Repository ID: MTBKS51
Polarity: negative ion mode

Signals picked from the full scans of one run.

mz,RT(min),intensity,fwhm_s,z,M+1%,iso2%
101.024,4.74,1.1e1,4,-,-,-
615.199,4.74,8.1e0,5,-,-,-
101.943,4.74,7.1e0,3,-,-,-
306.064,4.74,5.3e0,4,-,-,-
977.316,4.75,1.1e1,6,-,-,-
556.240,4.76,8.1e0,3,-,-,-
585.200,4.77,3.3e1,5,-,-,-
146.933,4.77,1.0e1,6,-,-,-
354.116,4.78,1.1e1,3,-,-,-
385.148,4.79,4.3e1,5,-,-,-
371.116,4.79,2.4e1,3,-,-,-
907.290,4.79,1.4e1,4,-,-,-
206.971,4.79,9.1e0,5,-,-,-
134.984,4.79,9.1e0,8,-,-,-
225.108,4.80,4.2e1,4,-,-,-
585.190,4.80,3.6e1,8,-,-,-
602.122,4.81,3.3e1,3,-,-,-
262.855,4.81,9.1e0,4,-,-,-
843.289,4.82,1.2e1,2,-,-,-
165.056,4.82,9.1e0,5,-,-,-
162.988,4.82,7.1e0,4,-,-,-
753.216,4.83,4.1e1,5,-,-,-
605.074,4.83,3.8e1,5,-,-,-
701.198,4.83,2.8e1,3,-,-,-
702.082,4.83,2.3e1,4,-,-,-
100.931,4.83,1.1e1,4,-,-,-
346.130,4.83,9.1e0,3,-,-,-
824.297,4.83,8.1e0,4,-,-,-
477.061,4.84,1.9e1,4,-,-,-
101.940,4.85,9.1e0,4,-,-,-
966.334,4.85,2.6e1,4,-,-,-
537.327,4.85,1.3e1,3,-,-,-
117.927,4.86,1.4e1,8,-,-,-
777.251,4.86,1.0e1,3,-,-,-
1127.066,4.88,4.2e1,4,-,-,-
832.997,4.88,3.8e1,6,-,-,-
808.295,4.89,3.2e1,4,-,-,-
843.204,4.89,1.4e1,4,-,-,-
1413.208,4.90,4.3e1,3,-,-,-
1808.208,4.90,3.4e1,4,-,-,-
387.056,4.90,2.9e1,4,-,-,-
100.933,4.90,1.1e1,4,-,-,-
1358.312,4.90,4.5e1,2,-,-,-
206.091,4.90,3.4e1,5,-,-,-
479.999,4.90,3.3e1,4,-,-,-
226.076,4.90,2.7e1,3,-,-,-
1078.139,4.90,2.4e1,4,-,-,-
1147.375,4.90,2.1e1,3,-,-,-
1063.156,4.90,2.1e1,3,-,-,-
763.058,4.90,1.6e1,4,-,-,-
358.145,4.90,1.6e1,5,-,-,-
203.070,4.91,4.5e1,4,-,-,-
433.108,4.91,4.3e1,5,-,-,-
666.143,4.91,4.0e1,4,-,-,-
1805.225,4.91,3.6e1,3,-,-,-
749.064,4.91,3.4e1,5,-,-,-
135.045,4.91,3.4e1,4,-,-,-
700.122,4.91,2.6e1,4,-,-,-
579.127,4.91,2.6e1,4,-,-,-
693.123,4.91,2.4e1,3,-,-,-
809.297,4.91,1.6e1,8,-,-,-
596.125,4.91,1.1e1,4,-,-,-
780.040,4.92,3.6e1,5,-,-,-
1068.136,4.92,3.0e1,5,-,-,-
1094.128,4.92,2.9e1,7,-,-,-
153.056,4.92,2.7e1,4,-,-,-
115.919,4.92,2.6e1,15,-,-,-
1110.116,4.93,2.0e1,3,-,-,-
463.128,4.93,1.9e1,3,-,-,-
760.036,4.94,1.4e1,4,-,-,-
709.125,4.94,1.2e1,5,-,-,-
1093.114,4.94,1.1e1,3,-,-,-
777.064,4.95,4.1e1,9,-,-,-
457.007,4.95,2.0e1,5,-,-,-
811.264,4.95,1.9e1,4,-,-,-
265.076,4.95,1.7e1,3,-,-,-
825.330,4.95,1.6e1,4,-,-,-
137.008,4.96,3.7e1,5,-,-,-
379.033,4.96,1.7e1,5,-,-,-
422.990,4.96,3.9e1,3,-,-,-
831.990,4.96,3.0e1,8,-,-,-
465.937,4.96,2.9e1,7,-,-,-
755.060,4.96,2.2e1,5,-,-,-
749.050,4.96,2.1e1,5,-,-,-
779.043,4.96,1.7e1,3,-,-,-
537.327,4.96,1.1e1,4,-,-,-
617.054,4.97,2.8e1,6,-,-,-
814.980,4.97,2.6e1,6,-,-,-
1092.124,4.97,1.7e1,5,-,-,-
773.039,4.97,1.4e1,7,-,-,-
533.171,4.98,4.5e1,5,-,-,-
802.999,4.98,4.1e1,5,-,-,-
402.132,4.98,3.5e1,5,-,-,-
633.199,4.98,3.3e1,4,-,-,-
116.007,4.98,3.3e1,5,-,-,-
563.147,4.98,3.0e1,4,-,-,-
595.152,4.98,1.5e1,6,-,-,-
143.954,4.99,3.9e1,5,-,-,-
943.346,4.99,3.3e1,3,-,-,-
804.997,4.99,1.6e1,5,-,-,-
832.981,4.99,1.4e1,3,-,-,-
564.135,4.99,1.2e1,5,-,-,-
723.123,5.00,3.5e1,4,-,-,-
715.096,5.00,1.6e1,7,-,-,-
392.986,5.01,4.2e1,3,-,-,-
456.009,5.01,3.3e1,7,-,-,-
349.001,5.01,3.1e1,5,-,-,-
619.052,5.01,1.6e1,4,-,-,-
832.005,5.01,1.7e1,3,-,-,-
557.240,5.01,1.2e1,3,-,-,-
808.303,5.02,1.3e1,4,-,-,-
505.132,5.03,2.5e1,3,-,-,-
341.095,5.04,1.9e1,2,-,-,-
823.302,5.04,1.8e1,3,-,-,-
137.009,5.07,4.3e1,9,-,-,-
618.104,5.07,4.0e1,5,-,-,-
134.987,5.07,8.5e0,6,-,-,-
178.064,5.07,1.3e1,4,-,-,-
615.201,5.08,2.8e1,6,-,-,-
731.219,5.09,2.0e1,5,-,-,-
761.266,5.09,8.1e0,8,-,-,-
807.276,5.10,3.9e1,5,-,-,-
114.938,5.10,8.1e0,4,-,-,-
823.312,5.11,1.8e1,4,-,-,-
207.027,5.12,4.3e1,4,-,-,-
119.048,5.12,2.8e1,2,-,-,-
665.117,5.12,1.6e1,6,-,-,-
563.149,5.12,2.1e1,4,-,-,-
115.001,5.12,2.1e1,2,-,-,-
792.262,5.12,7.1e0,7,-,-,-
657.110,5.13,3.2e1,4,-,-,-
633.265,5.13,1.0e1,3,-,-,-
482.990,5.13,8.1e0,5,-,-,-
797.345,5.14,1.5e1,6,-,-,-
536.313,5.14,7.1e0,5,-,-,-
367.182,5.15,2.0e1,4,-,-,-
218.871,5.15,9.1e0,9,-,-,-
222.054,5.16,1.4e1,4,-,-,-
205.119,5.16,1.0e1,3,-,-,-
591.171,5.16,9.9e0,3,-,-,-
561.130,5.17,2.0e1,4,-,-,-
501.157,5.17,1.2e1,5,-,-,-
517.137,5.18,2.4e1,4,-,-,-
115.918,5.18,1.6e1,5,-,-,-
634.074,5.18,4.1e0,4,-,-,-
371.114,5.19,3.3e1,4,-,-,-
262.865,5.19,1.2e1,3,-,-,-
571.114,5.20,9.1e0,4,-,-,-
724.223,5.20,7.1e0,4,-,-,-
809.302,5.20,6.1e0,3,-,-,-
701.104,5.21,1.4e1,5,-,-,-
162.988,5.24,5.1e0,3,-,-,-
115.920,5.25,2.1e1,13,-,-,-
532.080,5.25,1.8e1,4,-,-,-
807.310,5.26,1.6e1,4,-,-,-
102.950,5.28,2.3e1,18,-,-,-
615.214,5.29,2.1e1,6,-,-,-
763.270,5.29,1.8e1,5,-,-,-
161.045,5.29,7.1e0,5,-,-,-
548.047,5.29,7.1e0,4,-,-,-
436.044,5.29,4.1e0,3,-,-,-
537.333,5.30,1.5e1,3,-,-,-
784.125,5.30,7.1e0,4,-,-,-
746.309,5.31,1.5e1,4,-,-,-
468.150,5.32,2.5e1,5,-,-,-
117.930,5.32,1.6e1,5,-,-,-
352.139,5.32,1.5e1,4,-,-,-
582.066,5.33,3.0e1,4,-,-,-
195.062,5.33,2.1e1,3,-,-,-
517.145,5.33,9.4e0,5,-,-,-
808.287,5.33,8.1e0,4,-,-,-
134.986,5.33,7.1e0,5,-,-,-
222.056,5.34,1.0e1,9,-,-,-
777.318,5.34,3.5e1,4,-,-,-
875.255,5.34,3.1e1,2,-,-,-
890.215,5.34,1.6e1,3,-,-,-
823.302,5.35,3.4e1,5,-,-,-
415.194,5.35,2.4e1,3,-,-,-
100.927,5.37,1.0e1,5,-,-,-
840.291,5.37,7.1e0,4,-,-,-
679.137,5.39,2.2e1,13,-,-,-
135.117,5.39,1.5e1,4,-,-,-
485.083,5.39,1.4e1,5,-,-,-
731.193,5.39,8.1e0,6,-,-,-
795.286,5.40,2.1e1,6,-,-,-
115.918,5.40,1.9e1,7,-,-,-
146.939,5.40,1.4e1,13,-,-,-
179.108,5.40,4.2e1,7,-,-,-
631.213,5.40,1.0e1,4,-,-,-
112.986,5.40,7.1e0,5,-,-,-
102.947,5.42,2.1e1,8,-,-,-
730.041,5.42,2.0e1,3,-,-,-
690.084,5.43,2.7e1,5,-,-,-
115.918,5.43,1.9e1,7,-,-,-
462.084,5.43,1.4e1,4,-,-,-
455.120,5.44,1.2e1,3,-,-,-
692.109,5.45,1.5e1,5,-,-,-
115.924,5.45,2.4e1,5,-,-,-
428.116,5.45,9.4e0,5,-,-,-
535.315,5.46,3.0e1,8,-,-,-
133.013,5.46,2.5e1,8,-,-,-
206.974,5.46,1.1e1,3,-,-,-
823.318,5.47,1.8e1,4,-,-,-
760.241,5.48,1.3e1,6,-,-,-
839.060,5.48,3.0e0,5,-,-,-
681.361,5.49,3.6e1,5,-,-,-
660.258,5.49,1.2e1,4,-,-,-
707.102,5.49,7.1e0,4,-,-,-
678.130,5.51,2.5e1,7,-,-,-
117.927,5.51,1.7e1,12,-,-,-
146.938,5.51,1.5e1,7,-,-,-
695.122,5.51,9.5e0,6,-,-,-
678.141,5.51,2.8e1,5,-,-,-
730.043,5.51,2.3e1,12,-,-,-
112.990,5.51,7.1e0,4,-,-,-
223.065,5.52,4.1e1,5,-,-,-
501.162,5.52,4.1e1,3,-,-,-
187.091,5.52,1.9e1,5,-,-,-
100.932,5.52,9.6e0,13,-,-,-
179.118,5.52,6.1e0,5,-,-,-
115.004,5.52,6.1e0,3,-,-,-
125.900,5.52,5.1e0,5,-,-,-
825.315,5.53,2.4e1,5,-,-,-
419.132,5.54,3.4e1,6,-,-,-
421.100,5.54,6.1e0,5,-,-,-
757.242,5.55,2.8e1,5,-,-,-
577.179,5.55,6.1e0,4,-,-,-
178.854,5.55,5.1e0,4,-,-,-
223.059,5.56,3.4e1,4,-,-,-
352.132,5.56,4.1e0,5,-,-,-
758.217,5.56,1.3e1,6,-,-,-
468.169,5.56,8.1e0,5,-,-,-
587.175,5.56,6.1e0,3,-,-,-
757.224,5.57,3.0e1,4,-,-,-
634.047,5.57,1.0e1,5,-,-,-
206.972,5.58,1.5e1,5,-,-,-
851.300,5.58,1.4e1,4,-,-,-
561.324,5.58,8.1e0,5,-,-,-
649.231,5.58,6.1e0,3,-,-,-
180.899,5.58,5.1e0,5,-,-,-
103.921,5.60,2.2e1,8,-,-,-
115.003,5.60,5.1e0,3,-,-,-
100.939,5.61,1.6e1,4,-,-,-
870.297,5.61,7.1e0,5,-,-,-
178.980,5.62,1.1e1,9,-,-,-
112.982,5.62,5.1e0,3,-,-,-
745.256,5.63,1.0e1,6,-,-,-
151.921,5.63,7.1e0,4,-,-,-
821.309,5.65,9.1e0,3,-,-,-
387.169,5.66,3.7e1,4,-,-,-
133.013,5.66,1.8e1,14,-,-,-
441.084,5.66,9.1e0,6,-,-,-
649.257,5.66,6.1e0,3,-,-,-
445.108,5.66,5.1e0,5,-,-,-
117.929,5.67,1.5e1,7,-,-,-
161.045,5.67,6.1e0,5,-,-,-
500.160,5.67,1.0e1,5,-,-,-
795.312,5.67,8.7e0,5,-,-,-
127.871,5.67,4.1e0,8,-,-,-
179.102,5.68,1.5e1,6,-,-,-
145.929,5.68,1.1e1,14,-,-,-
279.087,5.68,5.1e0,4,-,-,-
161.893,5.68,3.0e0,4,-,-,-
173.876,5.69,9.1e0,6,-,-,-
769.384,5.69,7.1e0,6,-,-,-
183.009,5.70,1.4e1,5,-,-,-
134.988,5.70,1.1e1,3,-,-,-
789.312,5.70,9.1e0,6,-,-,-
521.336,5.71,3.5e1,4,-,-,-
101.941,5.71,9.1e0,5,-,-,-
587.169,5.72,3.8e1,5,-,-,-
806.297,5.72,4.1e0,4,-,-,-
222.062,5.72,3.0e0,4,-,-,-
544.176,5.72,2.8e1,6,-,-,-
642.090,5.72,7.5e0,3,-,-,-
612.128,5.72,5.1e0,5,-,-,-
642.064,5.73,6.6e0,6,-,-,-
137.008,5.74,4.1e1,89,-,-,-
691.104,5.74,3.3e1,3,-,-,-
603.274,5.74,3.1e1,4,-,-,-
224.067,5.74,1.0e1,5,-,-,-
118.992,5.74,7.1e0,6,-,-,-
657.097,5.74,5.5e0,4,-,-,-
789.294,5.75,1.7e1,4,-,-,-
709.092,5.75,8.1e0,4,-,-,-
223.063,5.76,3.5e1,4,-,-,-
647.272,5.76,2.6e1,6,-,-,-
690.075,5.76,1.1e1,4,-,-,-
734.119,5.76,1.1e1,4,-,-,-
767.358,5.76,1.0e1,5,-,-,-
787.271,5.76,6.1e0,3,-,-,-
779.304,5.77,3.4e1,7,-,-,-
678.138,5.77,1.8e1,7,-,-,-
840.287,5.77,1.2e1,6,-,-,-
663.245,5.78,4.3e1,3,-,-,-
763.315,5.78,4.2e1,2,-,-,-
745.304,5.78,2.7e1,4,-,-,-
764.296,5.78,1.9e1,6,-,-,-
730.052,5.78,1.6e1,6,-,-,-
517.139,5.78,6.1e0,5,-,-,-
146.939,5.79,1.9e1,7,-,-,-
125.875,5.79,8.1e0,5,-,-,-
103.919,5.81,1.6e1,8,-,-,-
484.080,5.81,9.1e0,7,-,-,-
718.097,5.81,7.1e0,5,-,-,-
779.277,5.82,2.3e1,3,-,-,-
678.129,5.82,2.0e1,9,-,-,-
162.892,5.82,5.2e0,4,-,-,-
602.246,5.82,4.1e0,2,-,-,-
469.783,5.83,7.1e0,4,-,-,-
537.332,5.84,8.1e0,4,-,-,-
795.283,5.84,8.1e0,4,-,-,-
112.985,5.84,7.1e0,4,-,-,-
564.105,5.84,3.0e0,3,-,-,-
173.873,5.84,1.2e1,7,-,-,-
732.056,5.84,4.1e0,4,-,-,-
677.121,5.85,2.8e1,3,-,-,-
262.862,5.85,1.3e1,4,-,-,-
822.265,5.85,5.1e0,5,-,-,-
523.350,5.86,3.3e1,6,-,-,-
821.310,5.87,9.1e0,4,-,-,-
803.260,5.87,7.4e0,3,-,-,-
543.151,5.88,1.2e1,3,-,-,-
206.971,5.89,1.5e1,5,-,-,-
178.978,5.89,1.1e1,9,-,-,-
102.947,5.90,2.7e1,7,-,-,-
162.984,5.90,1.2e1,9,-,-,-
593.112,5.91,1.0e1,7,-,-,-
711.160,5.91,5.1e0,4,-,-,-
174.874,5.92,1.0e1,4,-,-,-
851.321,5.93,4.2e1,3,1,46,-
172.868,5.93,7.1e0,6,-,-,-
572.228,5.94,1.4e1,3,-,-,-
383.114,5.94,1.3e1,4,-,-,-
587.171,5.94,1.0e1,8,-,-,-
118.993,5.94,7.1e0,4,-,-,-
590.264,5.95,2.2e1,7,-,-,-
787.250,5.95,6.1e0,4,-,-,-
112.985,5.95,6.1e0,2,-,-,-
733.192,5.97,1.2e1,3,-,-,-
100.934,5.98,1.8e1,4,-,-,-
526.028,5.98,6.1e0,4,-,-,-
217.851,5.98,4.4e0,5,-,-,-
589.258,5.99,4.2e1,8,-,-,-
835.330,5.99,4.1e1,5,-,-,-
466.205,5.99,1.4e1,5,-,-,-
677.125,6.00,2.5e1,3,-,-,-
634.244,6.00,1.8e1,4,-,-,-
229.017,6.00,3.7e0,5,-,-,-
480.105,6.00,3.9e1,5,-,-,-
592.020,6.00,1.7e1,5,-,-,-
822.317,6.00,7.1e0,4,-,-,-
577.024,6.01,2.2e1,6,-,-,-
561.324,6.01,1.4e1,4,-,-,-
765.383,6.02,1.6e1,6,-,-,-
571.236,6.02,1.5e1,4,-,-,-
372.116,6.02,1.4e1,4,-,-,-
145.932,6.02,1.2e1,11,-,-,-
587.045,6.03,2.5e1,4,-,-,-
428.104,6.03,1.7e1,6,-,-,-
117.924,6.04,8.5e0,6,-,-,-
100.930,6.05,1.8e1,2,-,-,-
545.012,6.05,9.1e0,4,-,-,-
206.980,6.06,1.5e1,5,-,-,-
183.012,6.06,1.2e1,6,-,-,-
173.866,6.06,1.1e1,4,-,-,-
488.119,6.06,1.0e1,4,-,-,-
697.136,6.06,6.1e0,4,-,-,-
103.920,6.08,1.1e1,14,-,-,-
223.056,6.10,1.6e1,5,-,-,-
145.930,6.10,1.3e1,4,-,-,-
577.316,6.10,6.1e0,5,-,-,-
344.857,6.11,4.1e0,4,-,-,-
430.120,6.11,3.5e1,3,-,-,-
225.114,6.11,1.2e1,4,-,-,-
134.899,6.12,1.1e1,3,-,-,-
575.259,6.12,1.0e1,3,-,-,-
819.307,6.12,5.1e0,4,-,-,-
133.013,6.13,8.3e0,10,-,-,-
138.019,6.13,4.1e0,6,-,-,-
757.042,6.13,4.1e0,5,-,-,-
102.948,6.14,3.3e1,7,-,-,-
629.245,6.14,6.1e0,3,-,-,-
616.237,6.14,4.1e0,4,-,-,-
101.024,6.14,4.1e0,5,-,-,-
522.338,6.15,1.7e1,3,-,-,-
352.851,6.15,5.2e0,5,-,-,-
725.083,6.15,4.1e0,5,-,-,-
677.145,6.16,2.6e1,10,-,-,-
561.323,6.16,1.7e1,4,-,-,-
112.985,6.16,8.1e0,9,-,-,-
217.863,6.16,5.1e0,5,-,-,-
173.871,6.16,1.3e1,13,-,-,-
678.133,6.16,1.1e1,6,-,-,-
761.259,6.16,9.1e0,4,-,-,-
787.261,6.18,7.1e0,5,-,-,-
712.038,6.18,4.1e0,7,-,-,-
610.074,6.19,3.0e0,4,-,-,-
162.978,6.20,1.2e1,5,-,-,-
763.341,6.21,4.1e0,3,-,-,-
